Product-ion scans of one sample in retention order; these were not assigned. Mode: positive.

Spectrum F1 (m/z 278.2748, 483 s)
57.071:1
88.114:2
98.977:12
104.997:1
107.067:2
123.082:1
123.119:2
143.070:1
149.023:100
154.008:2
158.012:54
158.992:2
169.083:1
205.085:50
218.027:2
218.046:2
218.063:4
218.073:3
222.115:3
232.207:1
237.082:2
243.118:2
243.136:2
260.165:2
260.187:4
261.130:2
261.245:8
278.274:2

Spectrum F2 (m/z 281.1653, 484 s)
121.028:3
122.032:3
123.033:3
149.023:56
150.026:80
151.028:100
205.087:5
206.089:9
207.091:24
281.165:29

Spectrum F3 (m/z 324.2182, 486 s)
59.061:2
69.067:1
86.095:3
88.113:3
101.023:1
121.030:1
149.025:41
205.084:17
267.187:1
279.092:8
279.159:46
306.194:2
307.179:1
307.196:4
307.229:2
307.268:8
324.219:100

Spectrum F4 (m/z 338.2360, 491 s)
59.063:100
60.065:21
60.083:20
83.088:1
95.083:2
135.113:3
149.023:3
205.082:2
256.261:3
277.993:2
279.109:1
279.156:3
280.095:4
303.225:3
303.304:4
321.188:3
321.207:2
321.313:6

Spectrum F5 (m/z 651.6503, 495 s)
59.063:6
261.109:5
301.137:1
373.330:1
413.263:1
593.600:5
651.648:100

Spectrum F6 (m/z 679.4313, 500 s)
399.118:2
455.182:9
511.242:68
567.305:29
581.539:2
623.366:34
662.452:2
663.470:1
679.431:100

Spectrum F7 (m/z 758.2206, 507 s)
147.064:1
207.032:1
221.083:3
266.999:1
281.050:12
295.101:1
326.966:1
341.018:5
355.068:4
415.036:4
429.088:7
503.106:11
741.194:1
758.220:100

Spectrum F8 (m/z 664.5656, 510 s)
377.253:2
383.138:3
384.142:3
439.203:8
440.207:13
495.264:25
496.269:59
551.328:16
552.331:66
607.390:11
608.393:100
629.534:18
647.543:9
664.572:21

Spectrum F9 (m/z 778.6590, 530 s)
116.141:1
193.018:1
209.012:1
221.047:11
237.040:4
253.036:1
461.276:1
461.299:3
473.329:21
479.306:1
489.329:3
491.341:5
579.536:3
701.562:2
713.582:3
725.612:8
731.567:1
731.592:2
743.620:83
760.638:1
760.660:1
761.629:17
778.656:100

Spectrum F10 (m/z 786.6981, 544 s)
88.112:9
207.996:15
579.518:3
579.546:8
601.517:2
685.447:6
699.487:3
699.580:2
726.647:1
786.696:100

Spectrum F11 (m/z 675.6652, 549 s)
360.352:21
640.627:100
658.638:3
675.665:12

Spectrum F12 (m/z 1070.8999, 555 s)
413.264:88
414.266:1
663.448:4
679.615:1
680.620:90
1070.896:100

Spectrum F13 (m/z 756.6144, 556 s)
337.241:13
360.344:1
397.295:2
416.305:1
636.539:1
696.584:25
696.649:1
697.590:1
721.590:1
756.605:100

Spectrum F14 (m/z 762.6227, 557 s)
184.073:30
343.257:3
680.620:100
702.600:7

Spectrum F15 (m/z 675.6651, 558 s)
360.353:14
640.629:100
658.642:2
675.664:12

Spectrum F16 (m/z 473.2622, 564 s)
59.063:19
88.114:2
226.992:2
248.987:1
296.865:1
301.132:4
302.154:2
313.066:2
357.142:3
368.962:2
370.048:1
385.066:4
412.912:6
413.133:1
413.267:34
414.267:6
415.281:4
473.263:100

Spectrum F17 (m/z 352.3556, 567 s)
74.098:64
86.099:1
88.112:1
149.022:1
279.097:2
279.158:1
335.216:1
335.277:1
352.358:100

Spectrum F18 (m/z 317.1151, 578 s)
59.067:1
88.117:2
98.979:1
102.090:1
128.950:1
210.989:1
212.991:1
214.944:1
215.970:1
256.966:16
257.140:1
257.244:1
281.248:1
282.145:1
282.255:3
299.168:2
300.260:1
317.116:100

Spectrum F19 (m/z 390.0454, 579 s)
59.060:2
88.111:9
111.099:6
149.025:75
181.050:8
263.027:10
267.000:10
269.856:25
276.892:81
286.998:5
294.909:16
302.141:5
327.972:17
329.883:50
329.904:11
329.965:100
330.021:33
348.997:11
349.058:51
355.243:46
355.265:17
371.884:6
371.953:18
372.982:6
373.195:24

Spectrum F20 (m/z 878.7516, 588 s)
207.037:3
266.995:2
267.999:3
281.044:2
297.084:3
341.013:2
341.028:5
355.072:15
356.070:7
371.099:28
372.105:8
429.082:9
430.098:2
445.113:12
503.099:5
577.527:7
579.528:8
720.723:2
758.853:3
818.487:2
818.562:3
818.640:2
818.770:3
818.819:3
843.716:3
860.736:4
861.627:2
878.751:100

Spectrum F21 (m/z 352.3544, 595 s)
74.098:71
86.097:1
149.024:1
279.089:1
279.162:1
352.357:100

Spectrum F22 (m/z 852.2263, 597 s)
546.761:1
547.766:17
548.771:16
549.773:7
610.858:1
611.879:12
612.886:7
613.896:2
792.097:1
817.669:1
852.225:100

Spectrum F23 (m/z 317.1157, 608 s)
88.113:2
98.976:2
102.130:2
128.954:1
149.137:1
168.948:1
230.146:1
256.963:13
256.986:1
257.014:1
275.149:1
282.248:1
299.281:1
300.181:1
300.219:1
300.264:1
317.116:100

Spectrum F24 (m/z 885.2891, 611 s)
579.823:3
580.828:32
581.832:20
582.837:2
611.877:1
612.884:18
613.889:9
614.897:1
885.288:100

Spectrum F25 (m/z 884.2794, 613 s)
578.806:1
578.829:1
579.820:16
580.830:17
581.834:6
582.850:1
611.878:9
612.885:8
613.886:4
780.075:1
824.136:1
824.482:1
881.454:2
884.280:100

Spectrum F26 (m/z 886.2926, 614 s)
580.811:1
580.840:2
581.835:32
582.840:4
598.870:1
612.840:1
612.878:1
612.912:1
613.885:18
614.890:2
614.924:1
743.458:1
801.354:1
801.685:1
809.428:1
826.329:1
826.435:1
826.455:1
850.446:1
868.468:1
869.514:1
886.295:100

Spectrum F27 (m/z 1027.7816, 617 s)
266.994:2
281.054:5
282.056:2
297.087:2
341.014:5
342.014:2
355.070:16
356.069:5
357.068:3
358.057:2
371.102:14
372.103:4
373.092:3
429.090:7
430.091:4
445.120:8
446.121:5
447.108:1
447.128:2
503.091:1
503.113:2
504.111:1
519.140:1
520.138:1
906.277:1
1009.752:2
1024.520:1
1027.796:100

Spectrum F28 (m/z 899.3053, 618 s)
593.835:1
594.842:13
595.851:15
596.858:9
597.863:4
598.861:1
609.875:1
610.873:9
611.879:8
612.881:4
613.892:2
896.432:1
899.303:100

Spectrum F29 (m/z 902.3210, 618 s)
596.856:3
597.863:43
598.866:3
612.883:2
613.891:24
614.894:2
899.432:1
902.323:100

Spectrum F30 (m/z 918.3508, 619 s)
611.909:2
612.885:14
613.890:69
614.897:14
615.897:1
915.415:2
918.348:100

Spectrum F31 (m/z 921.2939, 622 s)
611.880:1
612.885:1
613.892:3
614.896:8
615.899:13
616.902:12
632.856:1
633.863:1
918.365:1
921.302:100

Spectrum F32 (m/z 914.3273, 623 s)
608.862:9
609.867:56
610.874:59
611.879:52
612.886:36
613.892:18
614.896:3
911.404:3
914.327:100

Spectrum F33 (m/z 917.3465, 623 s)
610.910:4
611.880:28
612.885:93
613.891:72
614.897:22
615.898:2
914.422:4
917.346:100

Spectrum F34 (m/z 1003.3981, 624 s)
102.129:32
103.088:3
103.131:5
104.073:1
611.869:1
612.882:3
613.892:3
614.902:2
918.281:10
920.299:1
921.295:100

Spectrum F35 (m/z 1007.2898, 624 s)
332.406:2
653.883:3
675.866:1
921.293:1
922.300:66
923.298:1
924.312:2
924.351:1
925.315:23
963.296:8
1007.285:100

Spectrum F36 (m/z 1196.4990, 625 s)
612.886:4
613.892:27
614.895:2
916.330:1
917.261:2
917.345:13
918.274:20
918.350:100
1196.486:5

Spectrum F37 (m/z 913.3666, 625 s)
607.854:10
608.860:90
609.867:100
610.872:88
611.879:63
612.886:38
613.891:18
614.895:3
910.406:3

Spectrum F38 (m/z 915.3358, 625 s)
608.862:1
609.867:9
610.872:55
611.879:57
612.885:44
613.892:21
614.895:3
912.400:2
915.331:100

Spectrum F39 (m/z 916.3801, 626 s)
609.869:1
609.928:1
610.873:21
611.878:100
612.885:97
613.891:58
614.896:9
913.419:4

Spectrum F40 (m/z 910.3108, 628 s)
604.847:1
605.841:11
606.847:12
607.856:13
608.858:10
609.867:9
610.872:6
611.875:4
612.885:3
613.891:1
910.301:100

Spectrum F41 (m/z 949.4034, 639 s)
611.887:1
612.884:12
613.889:7
614.900:1
643.932:2
644.941:27
645.944:15
646.952:1
949.402:100

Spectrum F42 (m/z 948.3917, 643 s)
611.878:7
612.882:7
613.893:2
643.935:17
644.939:12
645.941:4
888.388:1
948.393:100

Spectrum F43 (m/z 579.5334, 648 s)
253.251:1
301.141:59
579.534:100

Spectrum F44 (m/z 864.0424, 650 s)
253.249:4
323.268:2
473.334:14
474.343:14
566.521:12
579.530:100
579.556:46
593.530:5
744.673:3
762.585:4
762.626:14
762.642:18
786.695:11
786.708:16
828.717:18
828.831:7
828.877:22
845.784:15
846.646:19
846.714:37
846.757:19
846.847:19
846.878:4
846.905:15
864.042:11

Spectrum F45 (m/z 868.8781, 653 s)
253.252:2
254.256:2
578.690:1
579.533:50
580.536:97
581.539:100
866.046:3

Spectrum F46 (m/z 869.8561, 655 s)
579.534:12
580.537:55
581.541:100
582.543:84
867.058:1

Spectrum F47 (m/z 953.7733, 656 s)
579.522:1
622.299:2
846.544:4
846.588:1
871.771:80
876.591:3
888.606:1
893.723:1
906.648:3
953.770:100

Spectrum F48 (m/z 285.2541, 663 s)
88.112:22
100.036:4
105.072:4
124.960:4
140.954:9
142.086:14
155.030:46
155.038:24
161.135:14
163.075:5
175.145:7
181.016:48
183.952:8
189.163:15
197.137:18
226.991:65
227.004:28
229.106:19
243.206:3
268.177:12
285.254:100

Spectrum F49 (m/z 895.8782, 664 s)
579.533:29
580.537:52
607.565:51
608.568:100
892.988:2

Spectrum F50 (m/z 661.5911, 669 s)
293.245:2
301.142:11
369.353:1
383.136:1
383.152:2
383.212:1
383.321:1
489.392:1
579.278:2
579.303:1
644.467:1
659.488:1
661.590:100

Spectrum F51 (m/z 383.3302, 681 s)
81.071:1
88.115:1
102.128:1
104.990:1
157.099:1
201.122:1
301.142:87
323.230:1
383.330:100

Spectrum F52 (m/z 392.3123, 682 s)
57.073:2
71.087:4
72.090:1
113.133:3
114.137:2
121.028:1
149.023:100
150.027:51
167.034:14
168.037:8
261.146:2
262.152:3
279.158:5
280.162:10

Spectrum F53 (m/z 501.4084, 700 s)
88.113:100
102.129:65
111.092:20
223.094:9
223.139:6
301.141:34
357.144:9
385.177:7
413.262:5
441.141:10
466.287:20

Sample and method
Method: positive mode
Run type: standard
Material: lipid standards
Project: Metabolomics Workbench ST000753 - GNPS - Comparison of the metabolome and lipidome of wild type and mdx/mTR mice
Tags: Metabolomics Workbench, ST000753, MS analysis
